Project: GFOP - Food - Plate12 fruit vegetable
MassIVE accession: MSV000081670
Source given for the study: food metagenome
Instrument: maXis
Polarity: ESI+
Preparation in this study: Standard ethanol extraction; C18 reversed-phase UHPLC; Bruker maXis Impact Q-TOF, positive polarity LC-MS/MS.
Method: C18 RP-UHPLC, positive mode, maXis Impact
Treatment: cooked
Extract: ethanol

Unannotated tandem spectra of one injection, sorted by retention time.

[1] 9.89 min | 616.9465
strong (>30%): 333.1918 477.9908 540.0084 558.0200
medium (5-30%): 89.0583 133.0871 144.0776 177.1141 289.1605 331.9586 351.9636 377.2130 393.9711 413.9832 415.9758 421.2441 455.9907 475.9926

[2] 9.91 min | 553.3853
strong (>30%): 553.3840
medium (5-30%): 550.6313 551.6332
weak (<5%): 85.1008 89.0607 102.0672 124.0806 133.0858 144.0788 177.1119 289.1649 311.2229 333.1902 375.2010 377.2179 525.2925 550.5626 551.3724

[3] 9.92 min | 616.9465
strong (>30%): 477.9908 540.0089 558.0176
medium (5-30%): 133.0858 177.1127 289.1611 289.9408 331.9538 333.1889 351.9626 353.9582 377.2157 393.9727 413.9780 415.9735 455.9865 457.9886 475.9972

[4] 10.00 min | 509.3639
strong (>30%): 509.3577
weak (<5%): 89.0600 102.0700 133.0842 134.0918 333.1993 506.5338 507.3435

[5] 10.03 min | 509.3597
strong (>30%): 509.3582
medium (5-30%): 133.0881
weak (<5%): 89.0606 124.0787 144.0774 177.1147 289.1645 333.1846 506.3463 506.5368 507.3298

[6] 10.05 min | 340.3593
strong (>30%): 340.3610
medium (5-30%): 88.0766 149.1340 184.0754 338.3449

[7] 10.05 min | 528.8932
strong (>30%): 89.0599 133.0874 177.1148 289.1641 333.1913 375.2042 377.2163 378.2201 421.2346
medium (5-30%): 144.0776 188.0990 290.1677 334.1917 419.2309 429.2907 463.2542 471.3424 481.2597

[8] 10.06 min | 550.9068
strong (>30%): 133.0852 171.1122 177.1134 282.2794 289.1626 296.2631 333.1970 377.2158 419.2201 472.3738 494.0102 548.0607 549.3661
medium (5-30%): 89.0626 119.0868

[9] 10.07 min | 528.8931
strong (>30%): 133.0869 144.0775 289.1635 333.1917 365.1061 377.2097 419.2276 471.3334 481.2662 527.1595
medium (5-30%): 186.1252 378.2180 421.2442 437.2347

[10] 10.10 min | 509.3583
strong (>30%): 509.3571
weak (<5%): 89.0590 289.1703 333.1823 377.2237 463.2595 506.5267

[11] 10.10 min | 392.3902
strong (>30%): 308.2965 392.3919
medium (5-30%): 100.0759 107.0859 109.0992 112.0767 135.1174 168.1417 306.3151 309.2996 320.3325 324.3256 334.3509 336.3270 360.3612
weak (<5%): 93.0703 150.1269 307.3253

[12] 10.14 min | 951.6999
strong (>30%): 951.7001
weak (<5%): 117.0935 133.0853 177.1115 947.7475

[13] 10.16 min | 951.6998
strong (>30%): 951.6989
weak (<5%): 133.0879 177.1153 947.7464 948.7494

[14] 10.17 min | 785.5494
strong (>30%): 599.5056 600.5089
medium (5-30%): 184.0739 601.5172 602.5226
weak (<5%): 265.2540

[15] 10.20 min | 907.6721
strong (>30%): 907.6725
medium (5-30%): 600.5086
weak (<5%): 89.0606 133.0870 161.1343 177.1152 188.0921 207.1253 599.5065 601.5126 602.5016 904.5916 904.7532

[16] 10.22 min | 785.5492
strong (>30%): 599.5057 600.5092
medium (5-30%): 183.0432 184.0738 265.2543 601.5170
weak (<5%): 602.5215

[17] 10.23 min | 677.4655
strong (>30%): 184.0733 677.4652
medium (5-30%): 262.2552 280.2658 576.5026 664.6244
weak (<5%): 133.0903 144.0758 177.1148 185.0795 289.1623 298.2740 333.1902 377.2185 421.2417 646.6351 675.4420 675.5186

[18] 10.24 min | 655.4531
strong (>30%): 655.4517
weak (<5%): 124.0808 133.0889 177.1122 289.1632 333.1888 377.2174 381.3100 421.2390 653.3818

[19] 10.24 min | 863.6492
strong (>30%): 863.6453
medium (5-30%): 601.5209
weak (<5%): 133.0878 137.0747 137.1066 138.1013 139.0885 165.1064 166.1008 167.0970 510.1862 514.2231 532.2249 561.4888 573.4885 599.5093 600.5148 602.5217

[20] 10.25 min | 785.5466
strong (>30%): 599.5056 600.5092
medium (5-30%): 184.0741 339.2906 601.5161
weak (<5%): 183.0428 573.4874

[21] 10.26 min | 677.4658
strong (>30%): 677.4651
medium (5-30%): 184.0740 664.6245
weak (<5%): 133.0904 144.0781 145.1216 177.1100 185.0814 262.2551 280.2656 289.1675 298.2741 333.1866 384.3881 421.2417 576.5054 660.6308 675.4389

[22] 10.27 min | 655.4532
strong (>30%): 655.4519
weak (<5%): 85.1022 121.1015 177.1167 271.2114 289.1592 333.1917 334.1991 377.2141 378.2133 395.2187 421.2458 653.3788

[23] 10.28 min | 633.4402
strong (>30%): 633.4398
weak (<5%): 89.0620 133.0849 166.0910 177.1137 221.1378 333.1902 377.2139 631.4780

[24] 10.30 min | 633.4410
strong (>30%): 633.4382
weak (<5%): 89.0595 124.0831 133.0862 144.0763 166.0945 177.1111 259.1705 333.1917 377.2146 507.4034 630.4758 630.5038 631.4065 631.4786

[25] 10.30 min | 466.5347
strong (>30%): 466.5357
medium (5-30%): 464.5184
weak (<5%): 303.0555

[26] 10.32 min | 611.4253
strong (>30%): 611.4257
weak (<5%): 89.0595 133.0858 177.1131 311.2212 333.1891 377.2250 609.4388

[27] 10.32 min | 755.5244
strong (>30%): 184.0742 573.4888
medium (5-30%): 183.0422 239.2374 313.2758 317.2491 318.2507 373.2755 574.4936 629.5156 630.5222
weak (<5%): 374.2773

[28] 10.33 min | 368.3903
strong (>30%): 368.3897
medium (5-30%): 256.2659
weak (<5%): 144.1402 172.1678

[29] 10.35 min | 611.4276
strong (>30%): 611.4258
weak (<5%): 102.0703 124.0794 133.0879 144.0747 177.1084 289.1600 333.1909 375.2003 377.2132 481.2645 525.2877 609.3596 609.4480

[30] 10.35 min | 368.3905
strong (>30%): 368.3895
medium (5-30%): 144.1369
weak (<5%): 256.2661

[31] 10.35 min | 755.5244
strong (>30%): 573.4910
medium (5-30%): 183.0410 184.0740 313.2743 317.2490 318.2535 373.2735 374.2813 391.2864 574.4917 629.5184 630.5201
weak (<5%): 239.2365

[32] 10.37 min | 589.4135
strong (>30%): 589.4111
weak (<5%): 89.0619 102.0707 133.0867 271.1906 293.2094 299.2231 321.2411 333.1927 377.2151 419.2789 455.9899 475.3387 481.3935 503.3682 505.3903 558.0185 587.3953

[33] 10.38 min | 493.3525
strong (>30%): 355.2857 491.2961 493.3548
medium (5-30%): 99.0807 155.1441 299.2195 377.2693 383.3146

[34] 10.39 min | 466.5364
strong (>30%): 466.5374
medium (5-30%): 464.5235
weak (<5%): 242.2873 303.0515

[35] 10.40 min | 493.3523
strong (>30%): 493.3526
medium (5-30%): 155.1443 183.1758 271.1907 293.1696 299.2239 321.2046 327.2561 383.3174 384.3191 405.2940 491.2996
weak (<5%): 127.1137 242.2856 272.1982 300.2239 328.2535 349.2375

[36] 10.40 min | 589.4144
strong (>30%): 589.4126
weak (<5%): 89.0592 133.0873 177.1121 271.1933 289.1669 299.2213 321.2399 333.1890 377.2117 447.3138 475.3454 503.3685 504.3798 558.0221

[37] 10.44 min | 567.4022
strong (>30%): 567.4006
medium (5-30%): 282.2773
weak (<5%): 121.1027 133.0885 177.1129 271.1895 281.2944 299.2178 299.3060 310.3082 377.2168 564.3939 565.4037

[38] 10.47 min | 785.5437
strong (>30%): 599.5059 600.5085
medium (5-30%): 183.0420 184.0733 573.4921 601.5159
weak (<5%): 261.2220 265.2526 339.2917

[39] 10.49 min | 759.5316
strong (>30%): 573.4888 574.4924
medium (5-30%): 184.0741 239.2370 313.2751 575.4951
weak (<5%): 183.0432

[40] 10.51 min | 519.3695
strong (>30%): 519.3668
medium (5-30%): 243.1579 297.2158 307.1097 327.2502 363.1771 409.3238

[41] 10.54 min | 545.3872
strong (>30%): 545.3849
medium (5-30%): 494.0077
weak (<5%): 377.2140

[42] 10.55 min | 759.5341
strong (>30%): 573.4899 574.4932
medium (5-30%): 184.0730 313.2756 575.4946
weak (<5%): 239.2370

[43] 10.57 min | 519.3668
strong (>30%): 215.1282 409.3342 519.3677
medium (5-30%): 237.1069 410.3384 517.3736

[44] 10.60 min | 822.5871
strong (>30%): 124.0868 573.4904 574.4928
medium (5-30%): 101.0710 108.0859 117.0895 123.0934 125.0830 261.2225 313.2732 575.5020 599.5040 600.5099
weak (<5%): 137.1085 157.1227 175.1344 183.0413 239.2364

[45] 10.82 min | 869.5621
strong (>30%): 593.2778 869.5609
medium (5-30%): 533.2574 534.2627 592.2699 594.2823 595.2839 867.5847
weak (<5%): 124.0876 157.1017 447.3000 535.2565 573.4886 599.5177 600.5032

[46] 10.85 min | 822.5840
strong (>30%): 124.0868 573.4883 574.4941
medium (5-30%): 101.0725 108.0863 117.0912 123.0912 125.0859 175.1356 183.0404 239.2359 575.5021 599.5157 600.5050
weak (<5%): 335.2624

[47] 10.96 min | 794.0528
strong (>30%): 794.0507
medium (5-30%): 133.0855 289.1707 333.1884 375.2012 377.2121 419.2287 573.4865 599.5031 625.5234
weak (<5%): 89.0607 101.0729 117.0904 146.0935 155.1814 177.1081 309.2193 574.4894

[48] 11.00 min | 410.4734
strong (>30%): 410.4740
medium (5-30%): 408.4220
weak (<5%): 156.1444 184.1698

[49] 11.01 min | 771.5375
strong (>30%): 599.5054 771.5366
medium (5-30%): 148.9972 183.0429 184.0741 289.1645 339.2887 573.4897 574.4884 600.5081 601.5106 625.5226 647.5035 648.5024 769.4736
weak (<5%): 195.0056 335.2626 626.5225

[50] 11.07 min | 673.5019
strong (>30%): 671.4889 673.5029
medium (5-30%): 123.1147 233.1556 273.1867 303.2278 317.2084 319.2231 331.2653 355.2891 356.2973 445.2978 573.4923 575.5081 583.4360 585.4554
weak (<5%): 261.2199 291.1935

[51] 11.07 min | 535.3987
strong (>30%): 535.3981
medium (5-30%): 271.1938 282.2741 285.2030 363.1748 425.3647 447.3483
weak (<5%): 243.1587 293.1705 299.3021 369.2995 397.3365 426.3623 494.5291

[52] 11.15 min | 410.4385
strong (>30%): 410.4382
medium (5-30%): 186.1860 408.4260

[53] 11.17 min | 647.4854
strong (>30%): 647.4879
medium (5-30%): 293.2092 321.2407 327.2567 355.2861 381.2992 521.4620 559.4289 561.4490 645.4749
weak (<5%): 155.1426 295.2271 383.3145 409.3282 419.2773 421.2970 522.4572 531.4055

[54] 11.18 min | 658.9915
strong (>30%): 89.0592 133.0862 155.1836 166.0908 177.1111 188.1040 221.1396 289.1647 291.1963 327.2530 331.2607 333.1895 355.2920 375.1953 419.2222 495.2684 507.2790 533.4583

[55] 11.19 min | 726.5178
strong (>30%): 599.5051 600.5092
medium (5-30%): 183.0420 261.2226 265.2524 335.2578 339.2916 597.4847 601.5124
weak (<5%): 121.1016 135.1170 148.9974

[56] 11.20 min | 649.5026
strong (>30%): 647.4869 649.5015
medium (5-30%): 293.2096 321.2411 355.2868 559.4344
weak (<5%): 419.2763

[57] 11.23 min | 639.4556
strong (>30%): 639.4583
medium (5-30%): 327.2534
weak (<5%): 137.1353 177.1199 289.1688 333.1826 353.2732 355.2838 537.4722

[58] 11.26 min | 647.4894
strong (>30%): 647.4879
medium (5-30%): 265.1786 293.2107 321.2396 327.2491 355.2841 447.3113 559.4380
weak (<5%): 322.2467 383.3207 384.3189 391.2457 419.2773 521.4545 560.4368 561.4417 608.4202 645.4792

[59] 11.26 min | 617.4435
strong (>30%): 540.0077 558.0185 617.4459
medium (5-30%): 331.9595 351.9586 393.9716 413.9773 415.9722 455.9892 475.9953 477.9896
weak (<5%): 287.9474 289.9429 353.9590 457.9847 541.0131 549.4144 602.0161

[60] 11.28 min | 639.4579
strong (>30%): 639.4556
weak (<5%): 89.0600 111.0606 116.0764 133.0875 166.0873 177.1117 289.1645 333.1891 355.2831 375.2002 377.2120 411.3450 419.2297 636.5447

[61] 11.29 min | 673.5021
strong (>30%): 673.5021
medium (5-30%): 319.2246 321.2363 353.2725 355.2857 381.3061 575.5093
weak (<5%): 93.0696 275.2056 391.2453 393.2651 557.4152 585.4216 587.4781 671.4493

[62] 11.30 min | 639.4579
strong (>30%): 639.4577
weak (<5%): 97.1007 144.0770 177.1142 183.0400 289.1645 333.1916 355.2764 375.2009 377.2205 637.3730

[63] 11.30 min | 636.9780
strong (>30%): 133.0868 166.0908 289.1660 333.1916 334.1908 355.2858 377.2194 634.4662

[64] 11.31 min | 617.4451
strong (>30%): 477.9902 540.0076 558.0181 617.4437
medium (5-30%): 329.9572 331.9572 353.9572 393.9713 413.9802 415.9730 455.9878 457.9862 475.9924 549.4227
weak (<5%): 166.0915 289.9431 351.9649 395.9685

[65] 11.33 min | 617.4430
strong (>30%): 540.0077 617.4449
medium (5-30%): 393.9706 413.9768 415.9706 455.9883 475.9936 477.9933 558.0187
weak (<5%): 269.9380 289.9401 291.9410 329.9601 331.9559 333.1887 351.9616 457.9844 549.4110

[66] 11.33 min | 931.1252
strong (>30%): 931.1234
weak (<5%): 87.0443 183.0444 335.1483 417.2440 437.3618 475.2921 533.3391 591.3706 649.4160 707.4586 765.5026 823.5424 881.5825 882.5826 928.1423 928.6492 929.1489

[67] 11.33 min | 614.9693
strong (>30%): 271.1877 289.1641 313.2747 333.1866 339.2872 409.3309 437.3604 465.3974
medium (5-30%): 127.1145 155.1431 173.1164 375.1955

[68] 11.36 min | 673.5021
strong (>30%): 673.5036
medium (5-30%): 319.2257 355.2851 445.2940 585.4472
weak (<5%): 118.0864 293.2140 320.2307 321.2444 383.3248 445.2604 446.3012 563.4732 573.4910 576.5117 586.4638 587.4633

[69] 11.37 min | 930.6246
strong (>30%): 930.6188
medium (5-30%): 271.1924 335.1496 465.4010
weak (<5%): 87.0460 183.0460 243.1572 317.2516 336.1567 337.1425 409.3327 417.2468 475.2892 534.3462 591.3674 649.4208 707.4619 881.5798

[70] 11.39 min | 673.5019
strong (>30%): 673.5082
medium (5-30%): 293.2118 319.2253 321.2399 355.2848 356.2908 383.3179 409.3426 445.2897 585.4450 671.4836
weak (<5%): 184.0737 291.1880 557.4185 575.5007 587.4372 587.4691 671.4478

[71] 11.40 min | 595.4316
strong (>30%): 595.4296
medium (5-30%): 121.1003 147.1159 149.1317 299.2226 407.3177 491.4070
weak (<5%): 593.3650

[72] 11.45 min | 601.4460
strong (>30%): 599.5084 601.4443
medium (5-30%): 107.0870 135.1180 149.1334 261.2231 297.2047 299.2220 409.3362 491.4096
weak (<5%): 93.0716 95.0866 121.0956 321.2008 407.3217 492.4185 513.3962 535.4373

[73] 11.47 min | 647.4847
strong (>30%): 647.4891
medium (5-30%): 265.1726 355.2841 365.2317 493.4313 516.4009
weak (<5%): 293.2110 515.4048 537.4539

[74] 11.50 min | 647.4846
strong (>30%): 647.4866
medium (5-30%): 355.2798 515.4100 645.4744
